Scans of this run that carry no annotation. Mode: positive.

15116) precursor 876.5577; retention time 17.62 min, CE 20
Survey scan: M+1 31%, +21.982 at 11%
146.980 (100), 603.534 (35), 613.324 (21), 625.507 (30), 627.527 (22), 782.555 (30), 807.558 (25), 808.571 (38), 809.575 (24), 809.636 (30), 810.583 (24), 841.037 (21), 850.537 (23), 874.532 (22)

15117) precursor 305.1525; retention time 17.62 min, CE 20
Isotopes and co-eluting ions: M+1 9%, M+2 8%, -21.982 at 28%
57.069 (47), 70.992 (6), 91.052 (29), 96.969 (6), 129.987 (22), 144.079 (34), 212.235 (23), 213.237 (30), 231.130 (6), 235.108 (6), 247.782 (6), 298.793 (6), 305.152 (100)

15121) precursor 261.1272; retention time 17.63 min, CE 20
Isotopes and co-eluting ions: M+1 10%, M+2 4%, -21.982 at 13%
103.112 (5), 107.880 (5), 144.181 (5), 261.128 (100)

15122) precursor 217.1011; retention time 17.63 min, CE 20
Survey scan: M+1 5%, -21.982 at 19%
120.072 (65), 158.007 (63), 197.995 (14), 207.074 (14), 217.103 (100)

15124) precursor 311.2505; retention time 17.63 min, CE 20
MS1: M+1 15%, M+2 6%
42.005 (7), 42.011 (7), 43.055 (83), 115.013 (7), 121.960 (7), 126.896 (7), 154.047 (7), 216.238 (7), 257.293 (7), 273.842 (7), 294.198 (28), 311.252 (100)

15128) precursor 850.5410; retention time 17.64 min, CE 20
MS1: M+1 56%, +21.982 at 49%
146.979 (100), 162.952 (22), 184.070 (31), 597.476 (28), 599.481 (16), 599.494 (15), 723.461 (15), 780.537 (46), 781.541 (15), 782.556 (89), 783.559 (20), 790.480 (15), 848.521 (16), 850.542 (54)

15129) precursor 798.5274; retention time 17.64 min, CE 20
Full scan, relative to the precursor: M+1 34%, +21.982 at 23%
40.961 (5), 146.979 (28), 166.059 (4), 184.071 (100), 184.101 (4), 185.075 (5), 577.510 (4), 599.489 (5), 758.561 (5), 760.583 (5), 782.558 (18), 796.515 (9), 796.611 (5), 798.529 (20)

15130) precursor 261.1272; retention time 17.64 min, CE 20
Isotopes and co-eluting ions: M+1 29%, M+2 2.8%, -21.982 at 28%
46.977 (6), 95.953 (6), 109.115 (6), 112.930 (6), 134.179 (6), 248.813 (6), 261.127 (100)

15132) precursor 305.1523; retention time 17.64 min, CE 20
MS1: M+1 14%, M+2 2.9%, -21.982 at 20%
57.001 (3), 91.054 (14), 128.862 (3), 167.163 (3), 178.934 (3), 257.106 (11), 305.153 (100)

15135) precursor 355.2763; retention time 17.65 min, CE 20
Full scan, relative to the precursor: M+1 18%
57.069 (7), 58.067 (5), 93.069 (2), 128.107 (1), 149.866 (1), 164.068 (1), 186.209 (1), 268.938 (1), 277.281 (2), 303.299 (1), 306.270 (1), 319.252 (3), 338.334 (2), 355.277 (100)

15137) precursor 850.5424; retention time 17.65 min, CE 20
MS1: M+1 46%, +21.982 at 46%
146.979 (89), 577.512 (29), 578.512 (24), 599.492 (56), 601.497 (32), 603.524 (26), 723.497 (25), 780.535 (59), 781.540 (23), 782.559 (94), 783.566 (34), 848.531 (61), 848.661 (21), 850.538 (100)

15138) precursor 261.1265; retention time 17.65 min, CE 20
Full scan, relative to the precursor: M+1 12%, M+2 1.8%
112.153 (8), 173.990 (8), 181.181 (31), 200.199 (49), 204.000 (35), 242.081 (8), 261.128 (100)

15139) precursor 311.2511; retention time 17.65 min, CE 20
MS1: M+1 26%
43.054 (52), 45.039 (38), 84.984 (6), 126.875 (6), 170.820 (6), 229.222 (6), 302.699 (6), 304.065 (6), 311.251 (100)

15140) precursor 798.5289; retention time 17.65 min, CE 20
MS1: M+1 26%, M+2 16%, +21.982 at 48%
124.996 (6), 146.980 (36), 184.071 (100), 194.999 (5), 577.508 (6), 622.478 (5), 626.572 (4), 740.465 (7), 780.546 (4), 782.560 (20), 783.557 (7), 785.559 (5), 796.512 (6), 798.528 (16)

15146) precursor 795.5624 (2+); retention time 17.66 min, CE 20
86.095 (11), 146.979 (54), 184.071 (100), 599.495 (18), 623.491 (10), 780.538 (10), 781.544 (14), 782.557 (47), 783.560 (30), 784.563 (10), 798.529 (16), 804.545 (14), 808.573 (20), 810.586 (16)

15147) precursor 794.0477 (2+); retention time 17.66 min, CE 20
146.980 (100), 184.071 (94), 599.494 (22), 621.476 (26), 723.477 (18), 780.541 (63), 782.555 (75), 783.560 (25), 784.562 (18), 804.535 (77), 805.547 (36), 806.555 (20), 808.566 (39), 810.583 (24)

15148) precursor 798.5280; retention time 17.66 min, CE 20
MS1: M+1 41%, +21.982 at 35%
124.998 (6), 146.978 (20), 162.954 (4), 184.071 (100), 185.074 (9), 626.570 (4), 723.482 (5), 760.572 (5), 761.576 (6), 782.554 (15), 783.563 (11), 786.587 (5), 796.512 (12), 798.529 (23)

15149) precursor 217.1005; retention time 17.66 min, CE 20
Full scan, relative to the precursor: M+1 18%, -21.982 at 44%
46.899 (26), 57.964 (26), 68.962 (26), 80.949 (100), 93.023 (26), 130.120 (29), 173.874 (26), 203.139 (100)

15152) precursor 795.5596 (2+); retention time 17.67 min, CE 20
146.980 (100), 184.071 (92), 599.491 (21), 603.526 (19), 780.544 (31), 781.541 (18), 782.553 (62), 783.558 (19), 804.540 (25), 805.542 (28), 806.554 (24), 808.573 (30), 810.585 (18), 810.646 (13)

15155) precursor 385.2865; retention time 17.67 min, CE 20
41.027 (3), 43.053 (17), 44.056 (18), 53.038 (19), 106.994 (3), 110.988 (23), 142.119 (20), 184.072 (34), 186.076 (19), 227.122 (9), 236.230 (12), 367.215 (4), 368.381 (15), 385.285 (100)

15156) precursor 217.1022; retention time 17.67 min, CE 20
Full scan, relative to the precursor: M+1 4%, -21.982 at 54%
73.089 (19), 174.870 (19), 177.122 (19), 203.242 (19), 217.101 (100)

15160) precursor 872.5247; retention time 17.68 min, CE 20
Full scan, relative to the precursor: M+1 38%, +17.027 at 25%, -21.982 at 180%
146.982 (88), 184.071 (98), 185.078 (30), 339.106 (24), 474.933 (26), 621.474 (45), 622.480 (30), 622.545 (57), 658.392 (23), 745.467 (62), 760.576 (27), 804.540 (100), 805.551 (33), 872.525 (59)

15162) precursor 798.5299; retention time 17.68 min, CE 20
86.097 (8), 124.997 (11), 184.070 (100), 185.076 (5), 239.231 (6), 467.245 (5), 578.518 (6), 599.490 (6), 685.541 (7), 760.569 (15), 782.556 (19), 783.561 (8), 796.515 (6), 798.528 (17)

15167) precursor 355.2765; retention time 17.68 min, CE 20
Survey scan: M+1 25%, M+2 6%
43.054 (2), 45.033 (2), 110.069 (2), 179.885 (2), 274.149 (1), 295.278 (1), 296.228 (1), 312.320 (2), 355.276 (100)

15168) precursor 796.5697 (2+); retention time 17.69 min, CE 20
124.999 (9), 146.980 (39), 162.953 (12), 184.071 (100), 185.073 (10), 599.492 (11), 780.539 (18), 781.547 (9), 782.556 (56), 783.559 (21), 798.532 (9), 806.556 (12), 808.567 (19), 809.576 (11)

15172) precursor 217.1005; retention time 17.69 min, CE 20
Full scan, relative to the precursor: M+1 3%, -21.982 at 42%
44.012 (100), 63.009 (23), 171.890 (23)

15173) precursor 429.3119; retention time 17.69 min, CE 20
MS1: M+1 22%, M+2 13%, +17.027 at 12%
45.031 (55), 50.067 (10), 73.030 (10), 75.913 (10), 82.883 (10), 111.144 (10), 114.984 (32), 132.975 (10), 183.146 (10), 209.037 (10), 257.185 (68), 325.307 (31), 416.204 (48), 429.310 (100)

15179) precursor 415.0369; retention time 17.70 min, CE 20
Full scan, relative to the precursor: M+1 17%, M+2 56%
41.038 (38), 55.965 (11), 69.067 (69), 69.100 (11), 116.052 (100), 126.911 (11), 202.036 (11), 271.152 (42), 275.123 (27), 339.092 (27), 340.204 (11), 364.745 (11), 415.037 (89)

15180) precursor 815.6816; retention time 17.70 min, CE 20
124.998 (5), 146.979 (6), 184.070 (100), 185.073 (7), 375.243 (2), 577.512 (3), 597.478 (2), 611.523 (2), 639.574 (2), 703.546 (4), 780.530 (3), 813.608 (3), 813.674 (25), 815.682 (7)

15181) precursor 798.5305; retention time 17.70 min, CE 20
86.095 (7), 124.996 (5), 146.979 (23), 162.952 (13), 166.059 (7), 184.071 (100), 441.233 (6), 599.498 (7), 781.542 (6), 782.555 (11), 783.557 (9), 784.560 (6), 796.511 (10), 798.529 (26)

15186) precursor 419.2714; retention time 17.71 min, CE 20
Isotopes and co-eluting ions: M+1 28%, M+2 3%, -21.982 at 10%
57.068 (4), 61.990 (4), 118.099 (1), 122.015 (1), 124.153 (1), 125.992 (1), 136.873 (1), 203.245 (5), 241.963 (5), 255.087 (6), 287.138 (4), 299.010 (3), 312.251 (4), 419.270 (100)

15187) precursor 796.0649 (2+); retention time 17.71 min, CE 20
146.980 (48), 184.071 (100), 760.577 (10), 780.539 (16), 781.540 (17), 782.556 (43), 783.563 (19), 784.557 (10), 804.542 (25), 805.544 (14), 806.555 (9), 808.571 (27), 809.574 (12), 810.594 (12)

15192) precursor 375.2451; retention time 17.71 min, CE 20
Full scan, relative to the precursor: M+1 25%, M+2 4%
71.083 (4), 125.055 (1), 195.123 (2), 204.836 (1), 211.030 (2), 223.246 (1), 264.994 (1), 284.260 (1), 296.118 (1), 309.925 (1), 317.228 (2), 343.989 (1), 375.246 (100)

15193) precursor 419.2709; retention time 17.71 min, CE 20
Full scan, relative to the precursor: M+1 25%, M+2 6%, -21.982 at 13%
45.034 (4), 71.090 (5), 121.097 (2), 148.925 (2), 149.023 (5), 171.056 (4), 172.115 (3), 216.920 (5), 239.145 (3), 258.126 (1), 265.098 (2), 334.164 (4), 376.186 (3), 419.271 (100)

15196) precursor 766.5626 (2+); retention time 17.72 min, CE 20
59.048 (18), 146.980 (53), 184.071 (100), 353.109 (14), 415.036 (14), 575.493 (13), 707.500 (14), 754.523 (24), 756.539 (12), 758.555 (24), 766.563 (78), 768.538 (26), 768.574 (23), 782.558 (22)

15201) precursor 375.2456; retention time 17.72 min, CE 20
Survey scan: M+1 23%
45.032 (6), 52.064 (1), 81.086 (1), 95.953 (1), 101.868 (1), 131.906 (1), 145.113 (1), 151.050 (1), 177.107 (5), 196.078 (1), 217.078 (4), 249.108 (4), 257.914 (1), 375.245 (100)

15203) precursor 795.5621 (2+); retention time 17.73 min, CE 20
146.980 (41), 184.071 (100), 599.494 (17), 621.479 (12), 780.538 (35), 781.541 (14), 782.557 (60), 783.561 (31), 798.527 (14), 804.540 (21), 805.543 (19), 806.550 (17), 808.569 (27), 810.579 (11)

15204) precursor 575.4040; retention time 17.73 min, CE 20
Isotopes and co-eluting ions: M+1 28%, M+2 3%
43.061 (1), 45.033 (7), 98.995 (1), 136.046 (4), 136.117 (3), 149.019 (4), 184.070 (5), 282.280 (1), 367.334 (7), 423.272 (3), 454.295 (5), 461.385 (3), 471.455 (4), 575.405 (100)

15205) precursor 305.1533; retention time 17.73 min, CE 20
45.269 (4), 62.902 (4), 69.894 (4), 83.178 (4), 90.670 (4), 106.348 (4), 133.089 (4), 136.755 (4), 156.916 (4), 175.986 (4), 196.518 (4), 203.139 (14), 212.232 (29), 305.152 (100)

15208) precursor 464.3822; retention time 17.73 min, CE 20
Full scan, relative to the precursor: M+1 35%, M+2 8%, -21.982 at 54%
45.033 (7), 46.036 (3), 221.135 (3), 349.696 (1), 387.078 (4), 391.203 (1), 420.220 (2), 431.271 (3), 435.292 (2), 464.383 (100)

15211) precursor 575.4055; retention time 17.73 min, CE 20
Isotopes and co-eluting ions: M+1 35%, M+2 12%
46.064 (9), 125.007 (1), 200.837 (5), 240.923 (1), 277.187 (1), 303.185 (6), 321.362 (1), 346.811 (1), 393.205 (5), 403.226 (8), 464.397 (5), 489.073 (1), 575.405 (100)

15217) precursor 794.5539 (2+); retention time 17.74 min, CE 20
86.095 (17), 146.980 (100), 184.071 (87), 577.511 (16), 599.492 (18), 780.541 (31), 781.541 (18), 782.554 (76), 783.559 (38), 796.510 (25), 804.540 (38), 805.545 (38), 806.553 (17), 808.573 (22)

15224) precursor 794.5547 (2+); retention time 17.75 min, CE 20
146.980 (77), 184.071 (100), 599.494 (21), 621.472 (17), 780.541 (37), 782.554 (55), 783.559 (31), 796.613 (12), 804.542 (36), 805.544 (23), 806.550 (14), 808.575 (41), 809.568 (15), 810.585 (13)

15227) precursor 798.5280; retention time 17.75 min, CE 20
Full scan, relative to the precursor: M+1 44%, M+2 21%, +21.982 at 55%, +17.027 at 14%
40.960 (7), 146.980 (17), 184.071 (100), 185.075 (8), 578.517 (8), 599.487 (8), 652.588 (8), 685.542 (8), 760.576 (6), 780.535 (8), 782.557 (13), 796.509 (15), 796.622 (8), 798.530 (13)

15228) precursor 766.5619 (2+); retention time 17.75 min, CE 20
57.070 (35), 111.115 (29), 184.070 (100), 184.084 (27), 542.484 (29), 545.503 (28), 628.528 (25), 707.490 (34), 766.563 (63), 768.576 (56), 780.536 (42), 781.541 (25), 806.548 (29), 808.565 (27)

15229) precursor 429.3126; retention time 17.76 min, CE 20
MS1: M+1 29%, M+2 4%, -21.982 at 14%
168.070 (4), 184.070 (18), 189.072 (16), 226.951 (23), 256.140 (4), 259.942 (4), 270.979 (4), 289.718 (4), 302.177 (4), 308.955 (4), 325.307 (26), 392.411 (11), 410.373 (10), 429.311 (100)

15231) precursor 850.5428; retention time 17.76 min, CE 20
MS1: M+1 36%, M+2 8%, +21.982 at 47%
139.144 (22), 146.980 (33), 597.477 (29), 598.474 (27), 599.493 (68), 600.497 (44), 721.469 (25), 723.483 (29), 780.546 (35), 782.556 (100), 783.557 (44), 832.562 (22), 848.544 (31), 850.536 (49)

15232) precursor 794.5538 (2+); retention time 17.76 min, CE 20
86.095 (25), 146.979 (56), 184.070 (100), 599.492 (36), 621.479 (14), 622.477 (13), 780.542 (34), 782.554 (68), 783.565 (18), 784.560 (13), 794.554 (14), 804.542 (42), 808.568 (33), 811.591 (14)

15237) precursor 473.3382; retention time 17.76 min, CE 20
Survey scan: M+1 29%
57.069 (35), 101.057 (14), 192.939 (3), 203.951 (3), 218.165 (3), 271.962 (7), 287.161 (9), 300.131 (3), 312.676 (3), 333.988 (3), 381.257 (3), 391.300 (3), 398.291 (8), 473.338 (100)

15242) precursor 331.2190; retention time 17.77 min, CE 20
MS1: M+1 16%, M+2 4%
88.907 (12), 91.054 (81), 181.838 (12), 199.917 (12), 215.997 (12), 258.020 (12), 278.720 (12), 282.841 (12), 303.052 (12), 315.328 (12), 318.658 (12), 321.176 (12), 327.949 (12), 331.219 (100)

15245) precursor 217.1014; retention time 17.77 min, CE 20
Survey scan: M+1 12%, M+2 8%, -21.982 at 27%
51.942 (38), 78.959 (16), 157.914 (16), 182.910 (16), 182.993 (16), 189.929 (16), 192.084 (16), 200.198 (100), 210.143 (16), 217.103 (75)

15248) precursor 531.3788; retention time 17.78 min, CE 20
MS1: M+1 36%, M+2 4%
90.061 (4), 130.028 (1), 147.956 (1), 162.189 (1), 164.806 (1), 214.950 (1), 221.895 (1), 233.967 (1), 292.233 (3), 334.327 (1), 349.176 (3), 371.255 (4), 464.387 (4), 531.379 (100)

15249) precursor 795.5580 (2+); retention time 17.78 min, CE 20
146.980 (55), 184.071 (100), 599.490 (18), 760.571 (13), 780.537 (19), 781.542 (15), 782.555 (43), 783.558 (27), 804.542 (18), 805.546 (16), 806.554 (16), 808.567 (17), 809.571 (21), 810.581 (15)

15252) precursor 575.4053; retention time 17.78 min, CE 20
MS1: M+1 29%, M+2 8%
91.971 (2), 107.880 (2), 109.100 (13), 121.061 (12), 136.049 (5), 145.072 (2), 164.878 (2), 207.096 (12), 209.151 (9), 454.275 (13), 464.383 (14), 465.795 (8), 559.560 (10), 575.403 (100)

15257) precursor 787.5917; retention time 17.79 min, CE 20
124.998 (5), 184.070 (100), 185.073 (6), 785.572 (3), 785.643 (4), 787.591 (11)

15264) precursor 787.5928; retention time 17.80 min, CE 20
124.997 (6), 146.981 (2), 184.070 (100), 185.073 (5), 785.577 (3), 787.590 (10)

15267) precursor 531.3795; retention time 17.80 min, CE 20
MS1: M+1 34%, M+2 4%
58.038 (1), 73.028 (7), 102.869 (1), 106.926 (1), 136.182 (1), 138.895 (1), 140.145 (9), 163.071 (7), 270.280 (1), 304.345 (2), 317.178 (7), 341.289 (1), 359.201 (3), 531.380 (100)

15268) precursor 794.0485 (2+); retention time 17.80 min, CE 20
146.979 (69), 184.070 (100), 578.515 (14), 599.491 (23), 621.478 (22), 780.540 (37), 781.540 (20), 782.558 (61), 783.562 (23), 784.568 (25), 804.541 (43), 805.542 (19), 808.571 (15), 809.572 (20)

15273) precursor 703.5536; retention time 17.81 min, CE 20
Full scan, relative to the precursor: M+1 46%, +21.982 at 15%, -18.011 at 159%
124.996 (4), 145.102 (3), 161.129 (5), 184.071 (37), 185.074 (3), 274.261 (3), 333.199 (21), 334.204 (12), 335.213 (54), 336.218 (16), 337.193 (3), 337.222 (6), 701.538 (47), 703.554 (100)

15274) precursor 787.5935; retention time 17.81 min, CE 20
124.997 (5), 146.979 (3), 184.071 (100), 185.074 (7), 785.571 (3), 787.590 (10)

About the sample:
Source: Homo sapiens
Mass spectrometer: Bruker TIMS tof MS
Preparation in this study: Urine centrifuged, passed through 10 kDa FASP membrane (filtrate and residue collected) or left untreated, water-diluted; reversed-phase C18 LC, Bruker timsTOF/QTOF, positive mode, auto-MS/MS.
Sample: extract: untreated raw urine; material: urine; chromatography: Reversed phase; Bruker Intensity Solo 1.8 C18-2 (2.1 × 100 mm 1.8 μm 90 Å); sample source: Urine; factor: Metabolite peak Area
Dataset: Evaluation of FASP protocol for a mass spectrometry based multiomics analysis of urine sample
